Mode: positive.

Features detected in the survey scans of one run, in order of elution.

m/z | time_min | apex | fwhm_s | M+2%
142.966 | 1.58 | 9.1e0 | 3 | -
170.083 | 1.59 | 2.1e1 | 5 | -
514.136 | 1.59 | 9.1e0 | 3 | -
256.969 | 1.61 | 2.2e1 | 5 | -
292.142 | 1.64 | 1.5e1 | 3 | -
643.180 | 1.66 | 1.6e1 | 5 | -
276.002 | 1.67 | 9.1e0 | 6 | -
128.955 | 1.67 | 3.0e1 | 11 | -
104.109 | 1.68 | 1.0e1 | 10 | -
139.013 | 1.70 | 1.7e1 | 6 | -
127.042 | 1.70 | 1.3e1 | 3 | -
305.979 | 1.71 | 1.3e1 | 4 | -
229.041 | 1.71 | 1.0e1 | 5 | -
143.963 | 1.72 | 1.9e1 | 21 | -
143.039 | 1.72 | 9.1e0 | 4 | -
128.953 | 1.73 | 3.4e1 | 5 | -
130.054 | 1.73 | 3.4e1 | 9 | -
330.067 | 1.74 | 2.4e1 | 4 | -
186.962 | 1.74 | 2.4e1 | 6 | -
323.091 | 1.74 | 1.9e1 | 7 | -
145.935 | 1.74 | 1.6e1 | 4 | -
113.969 | 1.75 | 2.4e1 | 3 | -
275.897 | 1.76 | 1.1e1 | 6 | -
117.940 | 1.77 | 1.9e1 | 13 | -
514.136 | 1.78 | 2.0e1 | 7 | -
135.948 | 1.79 | 2.0e1 | 5 | -
158.006 | 1.80 | 1.2e1 | 8 | -
118.947 | 1.80 | 1.1e1 | 2 | -
322.590 | 1.81 | 2.9e1 | 10 | -
643.182 | 1.82 | 2.6e1 | 4 | -
145.935 | 1.83 | 1.9e1 | 4 | -
344.002 | 1.84 | 1.8e1 | 3 | -
185.018 | 1.84 | 1.4e1 | 5 | -
115.966 | 1.84 | 9.1e0 | 7 | -
229.159 | 1.86 | 3.9e1 | 3 | -
322.596 | 1.86 | 9.4e0 | 2 | -
205.128 | 1.87 | 1.1e1 | 4 | -
667.076 | 1.88 | 1.7e1 | 3 | -
409.096 | 1.88 | 1.2e1 | 3 | -
119.052 | 1.89 | 5.0e1 | 3 | -
615.164 | 1.89 | 2.7e1 | 2 | -
298.574 | 1.89 | 2.5e1 | 4 | -
130.056 | 1.89 | 2.3e1 | 5 | -
148.053 | 1.89 | 2.1e1 | 3 | -
152.061 | 1.89 | 4.8e1 | 3 | -
328.160 | 1.89 | 2.1e1 | 3 | -
145.966 | 1.90 | 1.0e1 | 4 | -
241.160 | 1.91 | 3.1e1 | 5 | -
229.164 | 1.91 | 2.8e1 | 6 | -
233.152 | 1.92 | 1.6e1 | 3 | -
169.015 | 1.93 | 1.5e1 | 4 | -
186.962 | 1.94 | 2.8e1 | 4 | -
114.970 | 1.94 | 9.1e0 | 6 | -
114.974 | 1.95 | 1.1e1 | 10 | -
247.138 | 2.00 | 2.7e1 | 4 | -
117.935 | 2.00 | 1.0e1 | 6 | -
145.935 | 2.01 | 1.0e1 | 5 | -
116.075 | 2.05 | 1.0e1 | 4 | -
136.071 | 2.05 | 1.0e1 | 3 | -
130.969 | 2.08 | 4.0e1 | 10 | -
111.025 | 2.09 | 1.6e1 | 4 | -
229.157 | 2.11 | 2.8e1 | 4 | -
111.980 | 2.11 | 1.0e1 | 4 | -
132.107 | 2.12 | 3.3e1 | 3 | -
184.066 | 2.13 | 1.4e1 | 4 | -
182.965 | 2.14 | 1.0e1 | 3 | -
159.972 | 2.14 | 1.0e1 | 5 | -
139.987 | 2.14 | 9.1e0 | 4 | -
111.023 | 2.16 | 1.6e1 | 11 | -
112.018 | 2.16 | 1.0e1 | 3 | -
114.972 | 2.16 | 1.1e1 | 5 | -
100.511 | 2.16 | 9.1e0 | 7 | -
158.008 | 2.17 | 1.9e1 | 5 | -
384.019 | 2.17 | 1.8e1 | 6 | -
478.111 | 2.18 | 1.4e1 | 3 | -
203.086 | 2.21 | 1.4e1 | 2 | -
128.955 | 2.22 | 4.8e1 | 24 | -
143.966 | 2.22 | 1.1e1 | 11 | -
111.019 | 2.23 | 2.2e1 | 4 | -
184.975 | 2.23 | 9.1e0 | 6 | -
145.932 | 2.25 | 1.3e1 | 6 | -
112.958 | 2.25 | 1.1e1 | 4 | -
139.988 | 2.25 | 1.1e1 | 4 | -
112.017 | 2.25 | 9.7e0 | 4 | -
203.143 | 2.27 | 3.9e1 | 2 | -
186.961 | 2.30 | 3.1e1 | 19 | -
128.956 | 2.31 | 3.7e1 | 4 | -
141.059 | 2.31 | 1.1e1 | 2 | -
100.509 | 2.33 | 9.1e0 | 11 | -
117.943 | 2.33 | 1.4e1 | 6 | -
286.144 | 2.33 | 1.2e1 | 5 | -
203.059 | 2.37 | 1.6e1 | 7 | -
114.975 | 2.38 | 1.5e1 | 4 | -
271.077 | 2.38 | 1.0e1 | 3 | -
128.955 | 2.38 | 4.8e1 | 23 | -
179.056 | 2.38 | 1.4e1 | 4 | -
159.974 | 2.40 | 9.1e0 | 5 | -
111.022 | 2.41 | 2.4e1 | 5 | -
318.171 | 2.41 | 1.2e1 | 4 | -
321.093 | 2.42 | 1.7e1 | 3 | -
